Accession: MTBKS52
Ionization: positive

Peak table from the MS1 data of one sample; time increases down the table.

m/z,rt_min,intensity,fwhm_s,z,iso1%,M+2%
111.978,0.06,4.1e0,4,-,-,-
297.086,0.08,8.1e0,3,-,-,-
187.958,0.10,5.1e0,6,-,-,-
110.018,0.11,6.1e0,8,-,-,-
114.978,0.13,1.1e1,5,-,-,-
158.005,0.14,2.5e1,5,-,-,-
293.884,0.14,2.0e0,5,-,-,-
135.950,0.16,8.1e0,5,-,-,-
151.941,0.17,5.4e0,5,-,-,-
112.945,0.17,5.1e0,4,-,-,-
159.966,0.19,1.5e1,4,-,-,-
130.007,0.19,1.4e1,5,-,-,-
140.995,0.20,5.1e0,2,-,-,-
166.985,0.20,2.0e0,5,-,-,-
105.968,0.20,2.0e0,4,-,-,-
131.960,0.21,6.1e0,4,-,-,-
111.976,0.21,3.4e0,4,-,-,-
187.968,0.23,8.1e0,5,-,-,-
113.966,0.24,3.3e1,18,-,-,-
270.888,0.25,2.0e0,4,-,-,-
182.979,0.26,2.6e1,4,-,-,-
135.940,0.29,9.1e0,4,-,-,-
131.963,0.30,4.1e0,4,-,-,-
186.962,0.30,5.5e1,6,-,-,-
139.030,0.30,1.6e1,3,-,-,-
494.748,0.30,3.0e0,6,-,-,-
118.941,0.32,9.7e0,4,-,-,-
113.968,0.35,3.2e1,4,-,-,-
143.960,0.36,3.5e1,6,-,-,-
145.945,0.36,2.3e1,6,-,-,-
142.976,0.38,1.8e1,4,-,-,-
130.966,0.40,6.3e1,10,1,6,-
117.929,0.40,1.4e1,8,-,-,-
137.963,0.40,4.1e0,6,-,-,-
111.027,0.41,1.9e1,8,-,-,-
171.141,0.41,3.0e0,4,-,-,-
145.933,0.42,2.4e1,6,-,-,-
100.508,0.42,4.1e0,5,-,-,-
555.701,0.42,2.0e0,5,-,-,-
102.016,0.43,6.7e0,4,-,-,-
